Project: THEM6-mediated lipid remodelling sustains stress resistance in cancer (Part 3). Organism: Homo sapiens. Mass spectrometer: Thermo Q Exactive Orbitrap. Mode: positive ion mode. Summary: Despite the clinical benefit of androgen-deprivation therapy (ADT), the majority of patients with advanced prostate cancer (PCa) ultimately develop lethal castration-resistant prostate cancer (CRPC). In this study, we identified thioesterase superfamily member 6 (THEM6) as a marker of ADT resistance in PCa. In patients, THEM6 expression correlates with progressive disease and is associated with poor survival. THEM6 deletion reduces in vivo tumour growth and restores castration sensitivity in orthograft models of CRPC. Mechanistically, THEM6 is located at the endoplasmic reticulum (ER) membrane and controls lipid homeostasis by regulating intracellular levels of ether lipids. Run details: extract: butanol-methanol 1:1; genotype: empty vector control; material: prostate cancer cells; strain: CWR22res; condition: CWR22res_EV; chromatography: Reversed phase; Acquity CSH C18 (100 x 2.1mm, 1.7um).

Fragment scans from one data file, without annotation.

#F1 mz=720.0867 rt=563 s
Mass	I(rel)
184.0727	100

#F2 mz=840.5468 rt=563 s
Mass	I(rel)
742.5717	100
184.0724	73
683.5010	71
185.0755	17
537.5218	15
409.4167	14
86.0964	13
480.4083	12
178.9497	11
62.9256	11
65.9666	10

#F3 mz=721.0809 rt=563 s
Mass	I(rel)
184.0728	100
185.0764	9

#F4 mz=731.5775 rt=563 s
Mass	I(rel)
184.0727	100
683.4936	16
720.5834	8
146.9814	7
86.0962	6
684.4908	6
537.5209	5
185.0765	3
394.3311	3
506.6083	2
533.6790	2
112.8666	2
105.0960	2
239.1407	2
151.0951	2

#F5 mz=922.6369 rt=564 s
Mass	I(rel)
645.5807	100
91.2960	10
91.2910	8
140.2885	8
232.3638	7
228.5811	7
470.8768	7
231.5239	6
109.3268	6
138.5693	6
70.6173	6
67.6153	6
86.5210	6
67.6112	5

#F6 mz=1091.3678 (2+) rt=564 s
Mass	I(rel)
184.0727	100
742.5654	69
1603.8690	49
1484.7668	41
720.5936	40
449.1419	36
270.0027	27
171.5154	20
153.0625	18

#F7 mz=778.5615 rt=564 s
Mass	I(rel)
184.0727	100
386.2767	38
387.2780	31
385.2737	21
185.0762	15
186.0771	13
720.5834	12
393.2927	12
392.2882	8
593.5484	5
394.2987	5
329.0799	4
187.0810	4
67.0543	4
424.0650	4
202.1655	4
81.0694	4
451.2033	4
274.8481	3
308.3052	3
109.1004	3
151.1377	3

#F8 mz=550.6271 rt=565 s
Mass	I(rel)
550.6256	100
91.2898	9
128.2413	9
348.0021	9
427.2719	8
251.4252	8
91.2953	7
86.6441	7
80.7191	7
73.3000	7
70.7593	6
62.8518	6

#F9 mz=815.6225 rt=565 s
Mass	I(rel)
184.0728	100
186.0764	25
185.0764	25
578.2842	13
815.6229	11
598.9484	11
93.8575	9
255.9499	9
110.1333	8
80.0010	7

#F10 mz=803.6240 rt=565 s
Mass	I(rel)
184.0728	100
185.0761	36
186.0772	22
803.6158	12
474.4651	6
69.0135	6
269.2714	5
382.0714	5
223.8034	5
86.0958	5
64.9174	5
92.9909	4
56.0620	4

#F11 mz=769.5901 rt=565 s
Mass	I(rel)
628.5366	100
184.0726	28
342.3070	20
341.3027	18
710.5120	15
769.5789	10
628.4414	7
627.5320	7
609.5130	6
671.8629	6
673.5719	6
315.6800	5
142.0718	5
151.1998	5
146.9803	4
90.9038	4
75.9951	4
127.0486	4
74.9794	4

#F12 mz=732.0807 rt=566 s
Mass	I(rel)
184.0726	100
591.5328	74
683.4933	8
313.2744	6
684.4924	5
185.0758	5
95.0851	4
284.3446	4
113.9272	4
86.0959	4
146.9813	3
66.0359	3

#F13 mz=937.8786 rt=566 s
Mass	I(rel)
341.3527	100
651.5771	75
937.8875	32
814.2378	30
733.1411	29
702.4672	27
363.8606	25
138.1552	24
114.0590	23
231.2923	23
87.0123	22

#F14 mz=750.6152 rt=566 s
Mass	I(rel)
184.0728	100
185.0763	43
186.0768	41
510.5809	8
683.7661	8
391.8192	7
608.5008	7
263.1913	6
57.9830	6
74.8817	6

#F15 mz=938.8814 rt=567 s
Mass	I(rel)
341.3509	100
652.5821	61
562.9787	50
319.3555	44
138.0897	44
286.0606	44
233.8092	42
241.1023	40

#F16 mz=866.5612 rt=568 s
Mass	I(rel)
768.5889	100
709.5096	44
263.7556	19
237.8687	19
103.9571	18
127.9831	17

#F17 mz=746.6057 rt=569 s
Mass	I(rel)
184.0728	100
746.6032	7

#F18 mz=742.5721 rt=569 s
Mass	I(rel)
683.4932	100
742.5682	64
86.0961	21
537.5205	18
146.9816	18
196.8520	7
510.0335	7
239.0355	7
297.8766	7
80.0145	6
73.9385	6
88.0719	5
75.9445	5
74.9344	5
64.0928	5

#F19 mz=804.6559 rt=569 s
Mass	I(rel)
619.5634	100
184.0728	37
746.6116	6
95.0856	3
67.0543	2
338.0598	2

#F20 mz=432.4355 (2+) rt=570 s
Mass	I(rel)
432.4349	100
310.2733	19
268.2980	11
91.2952	10
100.4201	8
61.1752	7

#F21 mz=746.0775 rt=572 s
Mass	I(rel)
184.0728	100

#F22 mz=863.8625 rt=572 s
Mass	I(rel)
577.5593	100
341.3499	76
184.0724	74
383.7052	72
818.1060	71
789.5728	70
192.2231	61
122.8720	58
178.8320	55

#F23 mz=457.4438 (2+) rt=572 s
Mass	I(rel)
341.3512	100
457.4422	90
91.2941	44
407.9922	38
569.4821	37
73.0548	36
96.8863	34
150.6011	31
84.7585	31
134.0139	30
65.0241	28
63.8717	28
90.6086	28
63.8678	28
80.8666	27
66.8847	24

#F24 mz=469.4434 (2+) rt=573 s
Mass	I(rel)
341.3512	100
469.4424	49
268.2987	37
326.2932	16
384.2896	15
342.3544	14
91.2934	13
460.9299	12
91.0540	11
597.5341	11
326.7952	10
320.2869	9
216.7359	9
161.8093	9
67.0539	8
74.0598	8
140.3657	8
81.0698	8
95.4066	7
71.9826	7
134.2117	7
73.7006	7

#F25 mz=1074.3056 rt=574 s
Mass	I(rel)
355.0683	100
356.0705	48
359.0283	45
357.0666	39
429.0890	36
371.1001	34
299.0616	32
431.0861	22
430.0883	22
360.0259	20
372.0981	19
285.0083	18
361.0267	18
281.0487	17
445.1191	16
167.0539	13
248.9154	12
488.6604	11
206.9968	10
541.4331	10
553.4083	10
91.0571	9

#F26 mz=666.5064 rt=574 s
Mass	I(rel)
551.5029	100
91.2935	19
127.7566	15
168.4380	15
101.0434	14
89.5499	14
88.3508	12
59.1266	10
53.8752	10

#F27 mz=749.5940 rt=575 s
Mass	I(rel)
184.0726	100
313.2723	45
185.0762	44
552.5051	41
314.2756	40
186.0769	28
551.5016	8
749.6018	8
187.0807	3
655.7837	3
537.7594	2
107.8851	2

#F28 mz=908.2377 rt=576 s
Mass	I(rel)
355.0662	100
536.2968	59
473.8458	52
371.0956	52
144.1762	50
92.9151	49
400.9932	47

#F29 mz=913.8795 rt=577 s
Mass	I(rel)
627.5752	100
341.3508	89
764.8324	69
580.7808	58
717.5221	56
636.5850	55
141.8956	49
66.0867	37

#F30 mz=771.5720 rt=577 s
Mass	I(rel)
184.0727	100
630.5515	41
185.0759	14
